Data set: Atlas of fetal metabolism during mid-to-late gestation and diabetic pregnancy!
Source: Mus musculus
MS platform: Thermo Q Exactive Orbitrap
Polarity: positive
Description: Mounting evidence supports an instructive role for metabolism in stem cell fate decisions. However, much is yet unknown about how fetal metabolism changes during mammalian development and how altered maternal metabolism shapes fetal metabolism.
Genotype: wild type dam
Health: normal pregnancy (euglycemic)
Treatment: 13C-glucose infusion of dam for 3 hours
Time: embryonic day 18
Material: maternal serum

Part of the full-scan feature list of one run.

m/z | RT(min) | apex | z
716.021 | 6.69 | 3.9e4 | -
759.011 | 6.69 | 3.8e4 | -
351.157 | 6.69 | 3.6e4 | -
190.049 | 6.69 | 3.3e4 | -
389.115 | 6.69 | 3.1e4 | -
209.068 | 6.69 | 3.1e4 | -
192.086 | 6.69 | 3.1e4 | -
391.959 | 6.69 | 2.3e4 | -
176.128 | 6.74 | 2.1e5 | -
212.059 | 6.74 | 2.0e5 | -
212.125 | 6.74 | 1.5e5 | -
102.128 | 6.74 | 1.2e5 | -
76.040 | 6.74 | 1.2e5 | -
313.982 | 6.74 | 1.2e5 | -
304.085 | 6.74 | 1.1e5 | -
248.112 | 6.74 | 9.1e4 | -
124.897 | 6.74 | 7.3e4 | -
212.135 | 6.74 | 6.2e4 | -
126.895 | 6.74 | 5.1e4 | -
136.042 | 6.74 | 4.8e4 | -
755.016 | 6.74 | 4.6e4 | -
309.040 | 6.74 | 4.5e4 | -
238.091 | 6.74 | 3.8e4 | -
189.106 | 6.79 | 2.8e5 | -
176.077 | 6.79 | 2.0e5 | -
165.075 | 6.79 | 2.0e5 | -
256.102 | 6.79 | 1.2e5 | -
116.045 | 6.79 | 1.1e5 | -
206.132 | 6.79 | 9.8e4 | -
147.065 | 6.79 | 9.0e4 | -
129.054 | 6.79 | 7.9e4 | -
211.088 | 6.79 | 7.4e4 | -
186.096 | 6.79 | 6.1e4 | -
226.108 | 6.79 | 5.7e4 | -
244.117 | 6.79 | 3.8e4 | -
263.068 | 6.79 | 3.6e4 | -
111.044 | 6.79 | 3.5e4 | -
383.202 | 6.79 | 2.9e4 | -
218.102 | 6.79 | 2.9e4 | -
212.069 | 6.79 | 2.7e4 | -
191.110 | 6.79 | 2.3e4 | -
255.117 | 6.84 | 3.7e5 | 1
285.127 | 6.84 | 2.6e5 | 1
212.011 | 6.84 | 2.3e5 | -
228.107 | 6.84 | 2.0e5 | -
198.024 | 6.84 | 1.8e5 | -
274.090 | 6.84 | 1.7e5 | -
198.127 | 6.84 | 1.6e5 | -
164.029 | 6.84 | 1.5e5 | -
146.059 | 6.84 | 1.4e5 | -
256.164 | 6.84 | 1.3e5 | -
261.137 | 6.84 | 1.2e5 | -
284.938 | 6.84 | 1.2e5 | -
287.134 | 6.84 | 1.2e5 | -
166.070 | 6.84 | 1.1e5 | -
193.094 | 6.84 | 1.1e5 | -
282.940 | 6.84 | 1.1e5 | -
301.073 | 6.84 | 1.0e5 | -
198.064 | 6.84 | 9.2e4 | -
210.096 | 6.84 | 9.1e4 | -
202.068 | 6.84 | 8.0e4 | -
181.070 | 6.84 | 6.7e4 | -
280.109 | 6.84 | 6.7e4 | -
275.092 | 6.84 | 6.2e4 | -
144.065 | 6.84 | 5.9e4 | -
554.054 | 6.84 | 3.5e4 | -
209.091 | 6.84 | 2.9e4 | -
304.099 | 6.89 | 3.4e5 | 1
308.089 | 6.89 | 2.6e5 | -
183.096 | 6.89 | 2.5e5 | 1
307.025 | 6.89 | 2.5e5 | 1
235.092 | 6.89 | 2.2e5 | -
707.072 | 6.89 | 2.0e5 | -
162.075 | 6.89 | 1.8e5 | -
340.046 | 6.89 | 1.7e5 | -
302.143 | 6.89 | 1.6e5 | -
310.119 | 6.89 | 1.5e5 | -
151.069 | 6.89 | 1.5e5 | -
213.093 | 6.89 | 1.5e5 | -
223.091 | 6.89 | 1.4e5 | -
339.076 | 6.89 | 1.3e5 | -
197.006 | 6.89 | 1.3e5 | -
203.014 | 6.89 | 1.2e5 | -
278.108 | 6.89 | 1.2e5 | -
292.101 | 6.89 | 1.2e5 | -
224.093 | 6.89 | 1.2e5 | -
311.123 | 6.89 | 1.1e5 | -
127.039 | 6.89 | 1.1e5 | -
169.080 | 6.89 | 1.1e5 | -
146.052 | 6.89 | 1.0e5 | -
313.045 | 6.89 | 9.3e4 | -
85.029 | 6.89 | 9.2e4 | -
444.055 | 6.89 | 9.0e4 | -
440.983 | 6.89 | 8.1e4 | -
79.229 | 6.89 | 7.6e4 | -
179.040 | 6.89 | 7.6e4 | -
177.043 | 6.89 | 7.2e4 | -
233.062 | 6.89 | 6.8e4 | -
342.043 | 6.89 | 6.8e4 | -
229.111 | 6.89 | 6.7e4 | -
79.007 | 6.89 | 6.4e4 | -
258.117 | 6.89 | 6.1e4 | -
147.056 | 6.89 | 6.0e4 | -
910.124 | 6.89 | 4.9e4 | -
174.075 | 6.89 | 4.5e4 | -
168.096 | 6.89 | 4.5e4 | -
228.122 | 6.89 | 4.3e4 | -
163.079 | 6.89 | 4.3e4 | -
238.991 | 6.89 | 4.1e4 | -
226.128 | 6.89 | 3.9e4 | -
252.143 | 6.89 | 2.6e4 | -
306.147 | 6.95 | 3.8e5 | -
219.026 | 6.95 | 3.3e5 | -
332.094 | 6.95 | 2.9e5 | 1
212.128 | 6.95 | 2.8e5 | -
212.086 | 6.95 | 2.4e5 | -
212.084 | 6.95 | 2.3e5 | -
338.048 | 6.95 | 2.2e5 | -
429.169 | 6.95 | 2.0e5 | -
179.054 | 6.95 | 2.0e5 | -
239.123 | 6.95 | 2.0e5 | -
771.208 | 6.95 | 1.9e5 | 1
212.178 | 6.95 | 1.7e5 | -
212.015 | 6.95 | 1.7e5 | -
212.105 | 6.95 | 1.6e5 | -
303.137 | 6.95 | 1.6e5 | -
721.051 | 6.95 | 1.4e5 | -
404.100 | 6.95 | 1.4e5 | -
446.052 | 6.95 | 1.1e5 | -
336.051 | 6.95 | 1.1e5 | -
392.120 | 6.95 | 9.5e4 | -
234.096 | 6.95 | 9.3e4 | -
176.091 | 6.95 | 9.2e4 | -
208.063 | 6.95 | 9.1e4 | -
330.095 | 6.95 | 8.9e4 | -
293.096 | 6.95 | 7.6e4 | -
135.066 | 6.95 | 7.4e4 | -
499.054 | 6.95 | 7.3e4 | -
410.121 | 6.95 | 6.8e4 | -
367.133 | 6.95 | 6.3e4 | -
79.451 | 6.95 | 6.3e4 | -
497.057 | 6.95 | 5.8e4 | -
448.048 | 6.95 | 5.5e4 | -
501.051 | 6.95 | 5.3e4 | -
240.117 | 6.95 | 4.7e4 | -
216.086 | 6.95 | 4.1e4 | -
159.076 | 6.95 | 3.2e4 | -
246.133 | 6.95 | 2.9e4 | -
224.185 | 6.95 | 2.8e4 | -
121.062 | 7.00 | 3.7e5 | -
735.231 | 7.00 | 2.5e5 | 1
120.075 | 7.00 | 2.4e5 | -
231.097 | 7.00 | 1.9e5 | -
178.070 | 7.00 | 1.6e5 | -
120.058 | 7.00 | 1.5e5 | -
120.085 | 7.00 | 1.3e5 | -
188.102 | 7.00 | 1.2e5 | -
161.091 | 7.00 | 1.2e5 | -
308.113 | 7.00 | 1.2e5 | -
263.073 | 7.00 | 1.0e5 | -
294.117 | 7.00 | 1.0e5 | -
358.195 | 7.00 | 1.0e5 | -
774.214 | 7.00 | 8.4e4 | 1
427.048 | 7.00 | 7.6e4 | -
212.052 | 7.00 | 7.3e4 | -
314.133 | 7.00 | 7.0e4 | -
219.097 | 7.00 | 6.7e4 | -
222.057 | 7.00 | 6.3e4 | -
218.149 | 7.00 | 6.0e4 | -
405.067 | 7.05 | 3.8e5 | -
502.142 | 7.05 | 2.9e5 | -
174.087 | 7.05 | 2.1e5 | -
318.128 | 7.05 | 1.7e5 | -
178.058 | 7.05 | 1.2e5 | -
324.148 | 7.05 | 8.9e4 | -
491.186 | 7.05 | 7.5e4 | -
304.149 | 7.05 | 6.2e4 | -
156.071 | 7.10 | 3.8e5 | -
156.081 | 7.10 | 3.2e5 | -
494.196 | 7.10 | 2.8e5 | 1
488.176 | 7.10 | 2.4e5 | -
132.049 | 7.10 | 2.4e5 | -
132.105 | 7.10 | 2.3e5 | -
156.085 | 7.10 | 1.7e5 | -
156.068 | 7.10 | 1.5e5 | -
156.102 | 7.10 | 1.5e5 | -
489.179 | 7.10 | 1.4e5 | -
490.182 | 7.10 | 1.1e5 | -
367.163 | 7.10 | 1.0e5 | -
82.052 | 7.10 | 9.4e4 | -
500.216 | 7.10 | 7.7e4 | -
220.029 | 7.10 | 6.4e4 | -
219.133 | 7.10 | 5.3e4 | -
397.120 | 7.15 | 3.2e5 | 1
391.099 | 7.15 | 3.2e5 | -
244.078 | 7.15 | 2.3e5 | -
156.090 | 7.15 | 1.9e5 | -
392.102 | 7.15 | 1.5e5 | -
393.106 | 7.15 | 1.1e5 | -
156.066 | 7.15 | 1.0e5 | -
106.086 | 7.15 | 9.7e4 | -
394.109 | 7.15 | 9.6e4 | -
403.140 | 7.15 | 9.5e4 | -
390.104 | 7.15 | 7.6e4 | -
281.028 | 7.15 | 6.6e4 | -
306.060 | 7.15 | 5.7e4 | -
112.087 | 7.15 | 5.5e4 | -
221.032 | 7.15 | 5.3e4 | -
189.086 | 7.15 | 4.9e4 | -
132.049 | 7.20 | 3.8e5 | -
290.098 | 7.20 | 3.3e5 | -
245.079 | 7.20 | 2.8e5 | -
343.152 | 7.20 | 2.7e5 | -
389.134 | 7.20 | 2.6e5 | 1
383.114 | 7.20 | 2.0e5 | -
208.069 | 7.20 | 2.0e5 | -
114.055 | 7.20 | 1.9e5 | -
225.046 | 7.20 | 1.5e5 | -
250.098 | 7.20 | 1.5e5 | -
287.088 | 7.20 | 9.2e4 | -
385.121 | 7.20 | 8.8e4 | -
384.117 | 7.20 | 8.6e4 | -
396.123 | 7.20 | 7.3e4 | -
395.154 | 7.20 | 7.3e4 | -
386.124 | 7.20 | 6.7e4 | -
386.144 | 7.20 | 6.4e4 | -
164.091 | 7.20 | 4.8e4 | -
86.060 | 7.25 | 2.7e5 | -
273.127 | 7.25 | 2.4e5 | -
271.120 | 7.25 | 2.3e5 | -
90.077 | 7.25 | 1.9e5 | -
464.185 | 7.25 | 1.9e5 | -
272.124 | 7.25 | 1.8e5 | -
263.122 | 7.25 | 1.6e5 | -
458.165 | 7.25 | 1.4e5 | -
461.175 | 7.25 | 9.6e4 | -
233.112 | 7.25 | 8.1e4 | -
283.040 | 7.25 | 6.6e4 | -
467.195 | 7.25 | 6.4e4 | -
312.127 | 7.25 | 6.2e4 | -
90.064 | 7.30 | 3.1e5 | -
398.031 | 7.30 | 2.6e5 | -
312.138 | 7.30 | 2.5e5 | -
90.078 | 7.30 | 2.3e5 | -
705.220 | 7.30 | 1.6e5 | 1
90.058 | 7.30 | 1.4e5 | -
314.144 | 7.30 | 1.2e5 | -
648.059 | 7.30 | 1.1e5 | -
273.017 | 7.30 | 1.1e5 | -
392.164 | 7.30 | 7.6e4 | -
773.074 | 7.35 | 3.4e5 | -
590.110 | 7.35 | 2.8e5 | -
376.049 | 7.35 | 2.1e5 | -
626.077 | 7.35 | 1.3e5 | -
343.163 | 7.35 | 1.3e5 | -
501.063 | 7.35 | 1.3e5 | -
749.992 | 7.35 | 1.2e5 | -
720.133 | 7.35 | 1.2e5 | -
714.420 | 7.35 | 1.1e5 | -
775.068 | 7.35 | 9.6e4 | -
87.079 | 7.35 | 9.2e4 | -
93.041 | 7.35 | 8.4e4 | -
91.052 | 7.35 | 8.4e4 | -
114.066 | 7.40 | 3.8e5 | -
132.098 | 7.40 | 3.7e5 | -
108.011 | 7.40 | 2.6e5 | -
90.045 | 7.40 | 2.2e5 | -
714.326 | 7.40 | 1.6e5 | -
72.055 | 7.40 | 9.3e4 | -
789.673 | 7.40 | 8.2e4 | -
130.030 | 7.40 | 8.1e4 | -
177.123 | 7.40 | 7.0e4 | -
253.031 | 7.40 | 6.6e4 | -
130.010 | 7.45 | 3.2e5 | -
348.068 | 7.45 | 2.9e5 | -
130.090 | 7.45 | 1.9e5 | -
647.131 | 7.45 | 1.8e5 | -
85.048 | 7.45 | 1.6e5 | -
652.386 | 7.45 | 1.3e5 | -
150.105 | 7.45 | 1.1e5 | -
518.196 | 7.45 | 4.3e4 | -
522.118 | 7.51 | 3.5e5 | -
147.064 | 7.51 | 3.5e5 | -
543.172 | 7.51 | 2.0e5 | -
189.123 | 7.51 | 1.6e5 | -
544.099 | 7.51 | 1.2e5 | -
258.074 | 7.51 | 9.8e4 | -
151.082 | 7.51 | 7.7e4 | -
131.037 | 7.51 | 7.4e4 | -
131.013 | 7.51 | 6.2e4 | -
148.126 | 7.55 | 3.8e5 | -
130.088 | 7.55 | 3.4e5 | -
149.063 | 7.55 | 3.2e5 | -
171.076 | 7.55 | 3.1e5 | -
296.154 | 7.55 | 3.1e5 | 1
130.067 | 7.55 | 2.8e5 | -
130.055 | 7.55 | 2.3e5 | -
272.090 | 7.55 | 1.9e5 | -
131.047 | 7.55 | 1.4e5 | -
151.087 | 7.55 | 1.3e5 | -
148.055 | 7.55 | 1.2e5 | -
86.051 | 7.55 | 1.1e5 | -
419.085 | 7.55 | 9.5e4 | -
516.189 | 7.55 | 5.1e4 | -
185.032 | 7.61 | 2.7e5 | -
315.126 | 7.61 | 2.4e5 | -
521.206 | 7.61 | 9.9e4 | -
367.133 | 7.61 | 9.3e4 | -
204.133 | 7.61 | 9.2e4 | -
389.114 | 7.61 | 8.4e4 | -
75.031 | 7.61 | 6.4e4 | -
155.042 | 7.66 | 2.7e5 | -
161.128 | 7.66 | 1.9e5 | -
239.063 | 7.66 | 1.5e5 | -
146.092 | 7.66 | 9.9e4 | -
116.034 | 7.66 | 6.2e4 | -
477.112 | 7.71 | 3.0e5 | -
456.057 | 7.71 | 2.4e5 | -
208.117 | 7.71 | 1.2e5 | -
163.071 | 7.71 | 9.6e4 | -
214.137 | 7.71 | 6.6e4 | -
268.101 | 7.71 | 5.9e4 | -
463.096 | 7.75 | 2.2e5 | -
143.118 | 7.75 | 1.1e5 | -
222.107 | 7.75 | 1.1e5 | -
212.176 | 7.75 | 1.0e5 | -
135.101 | 7.75 | 5.8e4 | -
190.070 | 7.81 | 3.6e5 | -
308.090 | 7.81 | 3.1e5 | -
265.022 | 7.81 | 1.6e5 | -
433.329 | 7.81 | 6.9e4 | -
331.545 | 7.85 | 2.8e5 | -
288.074 | 7.85 | 2.8e5 | -
330.963 | 7.85 | 2.2e5 | -
464.080 | 7.85 | 2.2e5 | -
293.168 | 7.85 | 2.1e5 | -
139.017 | 7.85 | 1.6e5 | -
140.000 | 7.85 | 1.0e5 | -
346.019 | 7.85 | 7.4e4 | -
376.063 | 7.90 | 3.6e5 | -
175.031 | 7.90 | 3.6e5 | -
293.028 | 7.90 | 3.5e5 | -
82.760 | 7.90 | 3.2e5 | -
339.034 | 7.90 | 3.0e5 | -
287.053 | 7.90 | 3.0e5 | -
898.914 | 7.90 | 2.4e5 | 2
350.016 | 7.90 | 2.3e5 | -
393.044 | 7.90 | 1.9e5 | -
406.075 | 7.90 | 1.9e5 | -
73.564 | 7.90 | 1.7e5 | -
166.025 | 7.90 | 1.5e5 | -
271.569 | 7.90 | 1.5e5 | -
88.039 | 7.90 | 1.1e5 | -
328.080 | 7.90 | 1.1e5 | -
132.061 | 7.90 | 1.1e5 | -
391.101 | 7.90 | 1.1e5 | -
97.991 | 7.90 | 9.1e4 | -
114.055 | 7.90 | 6.6e4 | -
163.132 | 7.90 | 5.3e4 | -
315.002 | 7.95 | 3.5e5 | -
323.055 | 7.95 | 2.6e5 | -
247.091 | 7.95 | 2.1e5 | -
811.121 | 7.95 | 2.0e5 | -
649.096 | 7.95 | 1.7e5 | -
149.023 | 7.95 | 9.2e4 | -
172.116 | 7.95 | 8.3e4 | -
313.174 | 7.95 | 8.3e4 | -
750.192 | 7.95 | 8.2e4 | -
420.317 | 7.95 | 7.7e4 | -
119.089 | 7.95 | 6.4e4 | -
73.524 | 7.95 | 5.4e4 | -
645.603 | 8.00 | 3.1e5 | -
293.124 | 8.00 | 2.8e5 | -
293.135 | 8.00 | 2.7e5 | -
637.113 | 8.00 | 2.2e5 | 2
293.055 | 8.00 | 2.2e5 | -
749.943 | 8.00 | 1.6e5 | -
371.074 | 8.00 | 1.5e5 | -
78.766 | 8.00 | 1.5e5 | -
374.103 | 8.00 | 1.3e5 | -
175.071 | 8.00 | 1.1e5 | -
132.061 | 8.00 | 8.7e4 | -
276.195 | 8.00 | 7.8e4 | -
146.043 | 8.00 | 6.4e4 | -
280.262 | 8.00 | 4.8e4 | -
293.162 | 8.05 | 3.1e5 | -
337.048 | 8.05 | 2.9e5 | -
607.156 | 8.05 | 1.8e5 | -
222.079 | 8.05 | 1.7e5 | -
76.040 | 8.05 | 1.4e5 | -
315.139 | 8.05 | 1.3e5 | -
332.093 | 8.05 | 1.3e5 | -
175.107 | 8.05 | 8.5e4 | -
123.040 | 8.05 | 8.4e4 | -
74.060 | 8.05 | 3.8e4 | -
943.183 | 8.11 | 2.7e5 | 1
168.043 | 8.11 | 2.0e5 | -
164.091 | 8.11 | 1.5e5 | -
256.164 | 8.11 | 1.1e5 | -
384.113 | 8.11 | 1.1e5 | -
